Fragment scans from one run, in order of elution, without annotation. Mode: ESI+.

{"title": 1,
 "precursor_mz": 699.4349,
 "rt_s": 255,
 "mzs": [87.048, 89.063, 111.049, 131.076, 133.092, 134.095, 137.065, 155.077, 175.104, 177.120, 199.105, 239.159, 243.133, 287.161, 331.189, 375.216, 696.396, 696.898],
 "intensities": [13, 57, 9, 8, 100, 8, 10, 14, 8, 38, 9, 7, 9, 9, 8, 7, 17, 13]}

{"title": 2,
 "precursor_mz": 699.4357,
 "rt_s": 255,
 "mzs": [87.048, 89.063, 95.053, 111.049, 113.064, 131.076, 133.092, 134.095, 137.066, 155.077, 175.104, 177.120, 199.105, 243.133, 283.187, 287.161, 331.189, 375.217],
 "intensities": [16, 65, 6, 10, 7, 8, 100, 8, 10, 13, 7, 36, 8, 8, 6, 8, 7, 6]}

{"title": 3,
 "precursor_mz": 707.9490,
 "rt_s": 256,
 "mzs": [87.048, 89.063, 111.048, 113.065, 131.076, 133.092, 134.095, 137.066, 155.077, 177.120, 199.105, 221.148, 239.159, 243.133, 283.188, 287.161, 327.215, 331.189],
 "intensities": [15, 61, 9, 7, 9, 100, 7, 8, 12, 40, 8, 7, 10, 9, 10, 9, 8, 7]}

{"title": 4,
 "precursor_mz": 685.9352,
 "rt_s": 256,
 "mzs": [87.047, 89.063, 95.053, 111.049, 113.065, 131.075, 133.091, 134.095, 137.066, 155.076, 177.120, 195.132, 239.159, 243.134, 283.186, 287.161, 327.213, 371.241],
 "intensities": [17, 68, 6, 6, 9, 8, 100, 6, 7, 12, 39, 6, 10, 6, 8, 6, 7, 7]}

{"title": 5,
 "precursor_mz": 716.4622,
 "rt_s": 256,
 "mzs": [87.047, 89.063, 111.048, 113.064, 131.076, 133.091, 134.095, 137.065, 155.077, 175.105, 177.120, 199.105, 221.148, 239.159, 243.132, 287.160, 331.189, 375.216],
 "intensities": [14, 64, 9, 6, 9, 100, 5, 5, 13, 6, 36, 6, 7, 8, 6, 7, 5, 6]}

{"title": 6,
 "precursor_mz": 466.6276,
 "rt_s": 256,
 "mzs": [81.037, 87.047, 89.063, 90.066, 91.052, 95.052, 99.047, 109.069, 111.048, 113.063, 131.076, 133.091, 134.093, 137.066, 155.076, 177.119, 195.131, 199.102],
 "intensities": [7, 35, 100, 8, 7, 11, 14, 9, 17, 22, 8, 93, 8, 24, 15, 20, 10, 9]}

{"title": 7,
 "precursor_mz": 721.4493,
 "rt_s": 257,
 "mzs": [87.048, 89.063, 95.053, 111.048, 113.064, 131.076, 133.092, 134.095, 137.066, 155.077, 175.104, 177.120, 199.105, 243.133, 283.187, 287.161, 331.189, 375.217],
 "intensities": [13, 59, 6, 8, 6, 7, 100, 7, 9, 12, 8, 35, 7, 7, 5, 7, 7, 7]}

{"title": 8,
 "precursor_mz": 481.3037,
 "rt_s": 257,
 "mzs": [83.054, 87.048, 89.063, 90.066, 91.050, 95.054, 99.048, 111.050, 113.065, 133.091, 134.095, 137.065, 139.079, 155.078, 177.120, 195.130, 199.105, 287.163],
 "intensities": [5, 27, 96, 7, 7, 9, 11, 14, 8, 100, 9, 22, 6, 14, 26, 6, 6, 6]}

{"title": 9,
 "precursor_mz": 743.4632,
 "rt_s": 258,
 "mzs": [87.048, 89.063, 111.049, 113.065, 131.075, 133.091, 134.095, 137.065, 155.077, 175.104, 177.120, 199.106, 221.148, 239.160, 287.162, 327.217, 740.425, 740.927],
 "intensities": [13, 59, 9, 6, 8, 100, 7, 9, 12, 7, 34, 9, 8, 7, 7, 6, 8, 8]}

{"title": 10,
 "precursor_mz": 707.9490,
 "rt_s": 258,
 "mzs": [87.047, 89.063, 113.067, 133.091, 134.096, 137.067, 155.074, 157.090, 175.104, 177.118, 178.123, 195.135, 239.155, 243.133, 283.193, 327.219, 375.213, 393.226],
 "intensities": [17, 67, 9, 100, 7, 9, 15, 7, 6, 54, 6, 6, 7, 15, 6, 13, 7, 8]}

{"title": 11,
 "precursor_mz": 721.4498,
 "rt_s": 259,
 "mzs": [87.048, 89.063, 111.049, 113.064, 131.076, 133.092, 134.094, 137.066, 155.077, 175.104, 177.120, 178.124, 195.131, 221.149, 239.159, 283.188, 287.161, 327.214],
 "intensities": [13, 64, 6, 8, 8, 100, 7, 6, 8, 6, 34, 5, 5, 7, 5, 6, 5, 5]}

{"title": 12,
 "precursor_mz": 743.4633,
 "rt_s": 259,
 "mzs": [87.048, 89.063, 111.049, 113.065, 131.076, 133.092, 134.095, 137.066, 155.077, 175.104, 177.120, 199.106, 221.149, 239.159, 243.134, 283.187, 287.161, 331.189],
 "intensities": [13, 54, 9, 7, 7, 100, 8, 9, 11, 7, 37, 6, 6, 6, 7, 6, 7, 7]}

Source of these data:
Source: Leptospira
Mass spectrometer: maXis
Study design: Leptospira were grown in two media, EMJH and a minimal medium (MM), and extracted at different culture volumes to optimize extraction. Metabolite profiles are compared across media and volumes, with blank injections as controls.
Extract: 10 mL culture volume extracted
Method: C18 RP-UHPLC, maXis Impact, positive mode
Medium: EMJH
Accession: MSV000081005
